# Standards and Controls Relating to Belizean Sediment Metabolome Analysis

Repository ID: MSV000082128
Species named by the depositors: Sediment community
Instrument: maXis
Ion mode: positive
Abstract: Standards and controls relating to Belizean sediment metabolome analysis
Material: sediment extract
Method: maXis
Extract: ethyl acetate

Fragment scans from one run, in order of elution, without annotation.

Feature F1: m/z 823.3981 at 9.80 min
1. (133.0632, 19)
2. (279.1729, 9)
3. (421.1779, 3)
4. (421.2719, 4)
5. (423.1922, 100)
6. (424.1954, 30)
7. (425.1997, 4)

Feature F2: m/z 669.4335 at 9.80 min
1. (165.0871, 73)
2. (189.1255, 26)
3. (195.0975, 58)
4. (311.2000, 77)
5. (365.2468, 54)
6. (366.2526, 18)
7. (367.2634, 58)
8. (368.2648, 15)
9. (529.3283, 51)
10. (530.3311, 19)
11. (573.3530, 27)
12. (605.3798, 100)
13. (606.3831, 39)
14. (623.3918, 67)
15. (624.3967, 30)
16. (637.4089, 74)
17. (638.4124, 25)
18. (667.3658, 84)

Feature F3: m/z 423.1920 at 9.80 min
1. (117.0543, 2)
2. (118.0573, 2)
3. (119.0829, 3)
4. (133.0629, 37)
5. (134.0663, 3)
6. (177.1053, 2)
7. (179.0324, 2)
8. (189.0476, 2)
9. (277.1565, 2)
10. (279.1741, 7)
11. (299.1469, 2)
12. (301.1551, 3)
13. (405.3500, 4)
14. (406.3545, 3)
15. (421.1808, 4)
16. (421.2704, 32)
17. (421.3570, 2)
18. (423.1925, 100)

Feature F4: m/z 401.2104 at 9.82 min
1. (133.0632, 100)
2. (134.0662, 7)
3. (279.1735, 66)
4. (280.1773, 15)
5. (399.3038, 3)

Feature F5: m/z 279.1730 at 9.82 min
1. (133.0628, 100)
2. (134.0662, 13)
3. (277.1565, 4)
4. (279.1743, 36)

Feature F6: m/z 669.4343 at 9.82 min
1. (165.0878, 26)
2. (166.0946, 7)
3. (177.0886, 6)
4. (195.0958, 21)
5. (311.1984, 33)
6. (365.2483, 19)
7. (367.2633, 14)
8. (529.3253, 21)
9. (530.3374, 8)
10. (573.3622, 6)
11. (605.3829, 43)
12. (606.3847, 16)
13. (623.3878, 35)
14. (624.3919, 9)
15. (637.4017, 25)
16. (638.4023, 9)
17. (666.3551, 12)
18. (667.3643, 100)

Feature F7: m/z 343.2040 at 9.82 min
1. (91.0519, 15)
2. (117.0681, 100)
3. (118.0733, 8)
4. (119.0827, 13)
5. (145.0995, 12)
6. (343.2018, 17)

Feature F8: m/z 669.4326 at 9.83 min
1. (133.0651, 4)
2. (165.0861, 23)
3. (189.1272, 7)
4. (195.0976, 10)
5. (311.2003, 13)
6. (365.2508, 6)
7. (367.2601, 6)
8. (368.2666, 4)
9. (529.3277, 10)
10. (545.3680, 5)
11. (605.3860, 20)
12. (606.3837, 8)
13. (623.3920, 11)
14. (624.3979, 6)
15. (637.4077, 18)
16. (638.4227, 5)
17. (666.3463, 15)
18. (667.3712, 100)

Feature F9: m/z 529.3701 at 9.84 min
1. (87.0425, 6)
2. (89.0596, 8)
3. (132.0613, 3)
4. (133.0840, 8)
5. (155.0966, 4)
6. (177.0891, 10)
7. (177.1099, 4)
8. (207.0986, 10)
9. (221.1364, 6)
10. (243.1501, 3)
11. (283.1466, 4)
12. (407.1961, 3)
13. (526.3384, 25)
14. (526.4221, 3)
15. (526.4434, 3)
16. (526.8417, 14)
17. (527.3152, 22)
18. (529.3689, 100)

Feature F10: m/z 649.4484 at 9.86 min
1. (177.0868, 99)
2. (178.0894, 13)
3. (193.1172, 12)
4. (207.0978, 100)
5. (208.0980, 21)
6. (253.1385, 59)
7. (283.1509, 62)
8. (284.1539, 9)
9. (329.1920, 56)
10. (330.1940, 12)
11. (359.2039, 37)
12. (360.2060, 13)
13. (377.2108, 9)
14. (415.2243, 16)
15. (646.4155, 14)
16. (646.4685, 12)
17. (647.3638, 10)
18. (647.4671, 46)

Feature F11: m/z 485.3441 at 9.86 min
1. (80.0529, 3)
2. (89.0566, 2)
3. (102.0665, 5)
4. (124.0804, 5)
5. (133.0658, 2)
6. (133.0843, 5)
7. (146.0926, 2)
8. (155.0986, 4)
9. (177.1091, 2)
10. (199.1252, 2)
11. (221.1340, 4)
12. (239.0542, 2)
13. (482.3113, 7)
14. (482.8172, 9)
15. (483.2079, 2)
16. (483.3117, 3)
17. (483.8065, 2)
18. (485.3452, 100)

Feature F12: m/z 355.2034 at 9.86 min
1. (81.0675, 6)
2. (91.0518, 10)
3. (96.0910, 6)
4. (129.0727, 6)
5. (131.0841, 10)
6. (165.0671, 7)
7. (179.0896, 13)
8. (180.0871, 7)
9. (181.0989, 25)
10. (203.1295, 6)
11. (207.1141, 23)
12. (209.1329, 100)
13. (210.1337, 15)
14. (336.3009, 8)
15. (353.1601, 7)
16. (353.2419, 7)
17. (353.3208, 6)
18. (355.2077, 7)
